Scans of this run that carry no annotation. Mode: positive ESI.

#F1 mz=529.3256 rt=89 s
59.0615 12
59.0688 7
365.1257 5
367.1457 2
383.1321 4
409.1828 15
409.2159 6
425.1905 18
427.1697 6
427.1933 12
469.1273 6
469.1554 8
485.1235 2
529.3305 100

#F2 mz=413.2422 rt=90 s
59.0622 100
119.0872 23
203.1122 15
265.0545 23
266.0454 6

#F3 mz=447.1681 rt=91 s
147.1222 6
177.0290 2
223.0535 4
259.0123 9
267.1620 56
279.1165 5
285.1711 20
327.1827 19
327.2126 4
345.1886 4
345.2029 10
387.1960 5
387.2162 3
387.2397 2
391.1042 5
447.1710 100

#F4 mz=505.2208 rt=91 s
59.0625 54
215.1471 33
378.9499 44
393.1836 100
425.1374 46
505.2157 94

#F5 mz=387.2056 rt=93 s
88.1134 6
220.8835 3
237.9185 14
238.9886 7
267.1628 100
268.1618 7
283.0195 7
285.1747 15
327.1898 8

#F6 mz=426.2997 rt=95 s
59.0652 15
88.1130 100
326.7136 13
390.2241 5
426.2950 73

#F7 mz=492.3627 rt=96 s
89.0604 9
102.1322 3
133.0851 13
177.1130 12
251.0448 33
307.1056 44
363.1690 89
369.0003 7
384.2377 4
392.7443 5
417.8962 5
419.2364 53
475.2986 100
475.3222 7
483.8573 5
492.3600 52

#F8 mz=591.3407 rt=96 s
59.0625 4
406.8821 13
471.1682 4
591.3434 100

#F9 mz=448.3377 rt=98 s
89.0594 5
133.0873 6
140.9858 3
177.1125 4
225.0425 7
243.1566 3
340.2100 24
348.7213 21
431.1744 3
431.2101 100
439.8248 8
448.3414 22

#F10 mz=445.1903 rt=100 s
163.0514 5
211.0427 1
223.0555 14
254.9537 6
257.0365 8
271.2079 5
279.1106 5
279.1295 2
296.9848 3
333.0690 4
335.1785 1
383.0006 1
389.1265 25
445.1864 100

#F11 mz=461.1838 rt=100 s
147.1143 17
223.0461 3
271.1978 13
279.1004 3
279.1166 6
281.1711 15
321.0266 8
335.1747 4
377.0893 5
401.1509 9
405.1218 35
405.1458 7
433.1589 82
461.1865 100

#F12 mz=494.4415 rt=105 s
88.1129 43
117.0010 8
127.1089 4
183.0435 30
229.0030 65
360.1826 11
413.0872 4
435.1585 17
435.1712 100
477.1928 16
477.2159 55
477.2946 28

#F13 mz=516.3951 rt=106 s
57.0725 3
127.1120 8
155.1449 5
327.2521 56
355.2835 100

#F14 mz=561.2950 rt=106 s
59.0645 15
397.1545 7
561.2928 100

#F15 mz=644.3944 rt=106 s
88.1138 14
133.0995 1
139.9926 1
177.1125 1
459.2775 10
584.2609 3
584.2864 2
603.1484 5
603.2211 2
608.3118 3
644.3955 100

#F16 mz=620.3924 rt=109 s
88.1133 11
386.9001 1
413.1891 1
533.3490 2
620.3943 100

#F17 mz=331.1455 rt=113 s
91.0557 5
131.0843 6
149.0276 8
205.0999 22
206.0849 5
219.1192 6
220.1248 85
223.1512 4
225.0684 4
234.1469 4
235.1490 100
237.1579 8
281.1099 4
289.9457 6
299.1194 4
313.1322 13
314.1502 5
331.1473 39

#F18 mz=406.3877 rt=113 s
88.1140 100
172.9823 11
223.0638 17
281.0529 27
371.2418 16
389.2622 16

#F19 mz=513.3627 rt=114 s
104.1084 4
184.0727 8
185.0764 4
186.0774 4
250.9904 3
457.1519 74
495.3504 8
513.3649 100

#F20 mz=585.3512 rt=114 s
59.0625 14
104.1081 7
171.1421 10
171.1559 2
585.3508 100

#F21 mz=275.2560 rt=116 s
85.1030 4
98.9782 25
98.9954 5
107.0714 10
112.9276 5
112.9943 4
113.9493 11
113.9595 4
118.9233 5
131.9583 9
154.9745 30
184.0703 4
214.9526 10
214.9952 21
219.1846 9
247.0862 6
256.9616 100
275.2587 10

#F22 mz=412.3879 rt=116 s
59.0629 78
102.1295 2
109.1030 3
337.2240 3
374.2933 13
395.2218 5
395.3046 3
412.3863 100

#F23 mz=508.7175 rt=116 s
88.1074 4
104.1073 12
184.0782 42
228.9955 12
323.1041 28
327.2877 7
379.1598 23
393.0839 23
435.1688 77
491.2855 100
491.3066 43

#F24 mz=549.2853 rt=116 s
59.0631 16
104.1049 1
119.0855 6
120.0907 3
133.0650 1
162.9467 1
278.0410 1
435.1655 2
437.1927 15
489.2293 1
489.2471 1
490.2364 3
490.2560 1
493.2740 2
493.2899 2
532.2802 21
547.5637 1
549.2850 100

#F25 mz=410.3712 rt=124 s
59.0630 47
133.0890 5
149.0243 6
150.0261 3
151.0755 2
239.1459 3
262.9779 4
319.2331 3
369.2163 6
374.2974 4
375.2301 2
375.2533 9
393.2246 3
393.2442 3
393.2624 4
393.2777 2
393.3169 19
410.3736 100

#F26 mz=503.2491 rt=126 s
83.0512 7
119.0876 7
171.1189 8
257.0468 7
257.0562 17
283.0976 5
313.1184 31
323.2236 6
338.9709 11
341.2283 4
342.2394 5
342.2681 4
369.1840 6
398.9510 4
420.9690 19
447.1937 51
487.3596 18
503.2523 100

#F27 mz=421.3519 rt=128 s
89.0611 30
133.0876 48
133.0959 6
195.1250 8
239.1496 100
240.9821 38
255.9898 13
256.9651 9
256.9927 15
257.0103 22
262.9943 4
275.0086 57
338.9449 15
338.9702 65
379.2351 11

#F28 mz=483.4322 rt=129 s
89.0605 23
90.0632 4
133.0852 27
134.0898 8
177.1109 13
178.1160 5
195.1218 5
239.1468 5
240.1470 3
283.1752 100
284.1783 88
466.3827 63

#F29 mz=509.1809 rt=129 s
147.0208 4
223.0507 21
271.2084 4
279.1149 8
321.0201 4
322.0311 5
323.0390 4
324.0363 3
378.0940 8
379.0936 15
380.0934 16
380.1169 3
397.0545 11
435.1566 10
436.1633 26
453.1273 22
492.2228 16
509.1828 100

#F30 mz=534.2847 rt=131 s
119.0879 27
120.0896 26
121.0920 7
133.0640 8
237.1602 8
238.1670 7
244.9958 15
264.1308 3
377.0837 15
414.1729 11
433.1520 100
474.1758 23
489.2264 3

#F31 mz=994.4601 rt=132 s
377.0899 18
433.1517 36
489.2142 100
506.2406 30
865.2933 14
921.3578 8
977.4236 12
994.4469 39

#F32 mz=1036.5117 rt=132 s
119.0851 3
397.2008 6
411.1795 3
531.2724 100
548.2982 42
1036.5054 29

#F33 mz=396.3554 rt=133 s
195.1207 6
196.1261 9
197.1271 11
295.1930 100
313.2046 45
331.2141 4
336.2191 6
355.2136 19
373.2297 6
379.3318 15
396.3559 10

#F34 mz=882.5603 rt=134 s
119.0844 3
195.1225 39
333.3018 4
377.3263 66
394.3524 100
397.2067 3
412.1864 4
531.2755 17
532.2747 24
533.2828 29
548.3022 8
549.2990 14
550.2994 5
550.3184 6

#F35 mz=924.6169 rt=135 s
195.1216 28
377.3263 56
394.3523 100
531.2716 4
924.6088 10

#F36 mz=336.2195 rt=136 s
295.1942 100
313.2062 44

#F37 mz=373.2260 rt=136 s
98.9759 4
161.1371 4
271.9270 4
271.9374 9
289.9430 17
295.1917 100
313.2008 37
313.2283 6
315.1680 16
332.2679 6
355.2203 24
356.1019 6

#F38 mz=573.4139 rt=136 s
256.9645 4
317.1835 2
355.2887 2
383.3146 9
383.3310 3
384.3163 6
411.3441 3
412.3461 3
453.1805 71
454.1956 7
471.1956 31
472.1996 3
513.1074 4
513.2028 6
513.2373 9
532.1721 5
571.5790 4
573.4174 100

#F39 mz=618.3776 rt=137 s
88.1130 29
531.2557 1
531.2834 4
558.4487 1
559.1693 3
576.4644 3
618.3754 100

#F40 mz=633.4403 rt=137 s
355.2837 12
377.1984 15
453.1781 4
573.4159 100
591.4287 23
592.3969 4
616.1766 7

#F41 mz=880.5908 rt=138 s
119.0859 5
151.0960 5
307.1154 3
333.3013 6
350.3253 10
397.2028 7
411.1839 4
531.2749 100
548.2992 46
880.5980 20

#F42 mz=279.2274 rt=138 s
57.0738 4
98.9756 95
116.9873 7
121.0307 4
149.0229 100
158.0094 4
158.9958 75
159.0307 19
167.0301 3
173.0501 11
177.0064 19
177.0425 4
201.0466 48
205.0867 10
219.0160 15
219.0547 25
219.0898 6
237.0605 6

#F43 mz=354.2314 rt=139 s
266.1839 4
271.9391 4
295.1934 100
295.2248 4
296.1973 3
313.2074 30
331.2279 4
337.2916 4
354.2318 21

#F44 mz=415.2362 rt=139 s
119.0847 8
295.1939 100
296.1914 5
313.2052 28
355.2173 26
373.2218 12

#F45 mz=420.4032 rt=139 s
88.1127 100
129.0872 4
149.0242 4
171.1355 10
255.9790 6
259.1636 6
267.0027 4
300.1894 8
301.2074 21
313.0105 24
325.0416 35
327.0612 9
335.1979 32
355.0714 18
371.0963 7
385.2689 7
385.3188 12
420.4030 72

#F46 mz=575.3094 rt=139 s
119.0881 20
120.0912 11
214.9485 11
256.9622 12
411.1759 100
422.2248 30
429.1261 15
429.1876 15
453.1842 67
455.1736 16
455.1999 16
473.1906 26
513.2750 22
515.1792 11
540.2867 28
540.2966 17
558.2957 57
575.3151 29

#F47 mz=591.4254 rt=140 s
59.0635 58
59.0889 2
301.2062 5
312.2534 7
471.1558 2
533.3488 7
533.4228 2
568.1779 7
589.4594 11
591.4326 100

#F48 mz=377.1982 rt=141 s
98.9757 4
214.9511 3
256.9634 100
274.9728 27
295.1941 11
313.2042 3
317.0206 3
342.2237 3
377.1953 29

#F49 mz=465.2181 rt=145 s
119.0845 4
197.0684 4
220.1246 36
223.1486 15
225.0703 6
235.1473 82
237.1646 16
251.1408 6
281.1082 5
299.1180 4
313.1329 3
331.1465 100
405.0021 4
465.2154 12

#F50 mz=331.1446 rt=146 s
91.0575 13
92.0545 7
149.0259 10
150.0262 16
205.0918 11
219.1221 11
220.1235 88
225.0664 8
234.1438 9
235.1466 68
236.1225 19
250.1373 8
251.1460 17
271.9395 18
281.1077 17
289.9512 7
314.1487 14
331.1473 100

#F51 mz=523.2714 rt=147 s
59.0626 22
220.1188 1
223.1502 1
235.1505 10
274.9636 1
313.1310 1
356.8848 2
403.2042 1
463.2575 2
523.2690 100

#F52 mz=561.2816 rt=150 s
59.0639 16
290.9100 1
398.8228 1
412.9396 3
455.1327 6
456.9884 3
479.1983 6
491.2206 3
501.1234 3
517.1444 3
561.2832 100

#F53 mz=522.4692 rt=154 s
88.1129 55
321.0233 7
322.0280 6
323.0269 5
327.2473 4
328.2584 5
356.2947 12
377.2655 4
378.0909 15
379.0923 11
379.1080 7
434.1436 4
435.1647 7
445.9844 3
449.1238 4
505.2391 44
520.7108 9
522.4739 100

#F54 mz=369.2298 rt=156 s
309.2104 100
327.0683 8
327.2257 41
369.2303 20

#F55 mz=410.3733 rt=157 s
89.0620 25
90.0633 9
133.0844 28
134.0926 13
135.0901 8
149.0252 10
151.0959 10
177.1107 8
195.1219 46
196.1229 49
197.1256 64
309.2084 45
309.2232 30
327.2166 27
369.2330 16
387.2479 9
393.3471 100
410.3752 81

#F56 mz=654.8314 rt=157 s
337.0244 8
393.0869 8
469.1181 5
525.1803 24
581.2424 78
582.2472 6
637.3042 100
638.3123 17

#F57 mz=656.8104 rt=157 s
525.1822 4
526.1823 4
527.1867 9
581.2421 13
582.2437 11
583.2481 40
637.3044 34
638.3099 3
639.3105 100
654.3349 4
656.8125 6

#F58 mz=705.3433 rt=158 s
69.0479 16
526.1928 1
581.2390 1
637.3045 4
644.3141 2
645.3164 16
645.3660 2
659.2756 3
660.2894 1
663.3231 10
663.3593 1
664.2829 2
664.3120 2
703.0787 1
705.3430 100

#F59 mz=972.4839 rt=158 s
581.2404 13
637.3040 100
654.3312 28
972.4827 19

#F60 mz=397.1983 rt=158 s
119.0907 63
133.0671 3
135.0825 8
216.9473 3
256.9632 8
263.1314 11
311.9291 8
397.2031 100

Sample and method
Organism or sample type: Homo sapiens
Material: vitreous body
Method: positive mode
Clinical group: proliferative diabetic retinopathy
Dataset: Metabolomics Workbench ST000699 - GNPS - Human vitreous amino acid & lipid analysis
MassIVE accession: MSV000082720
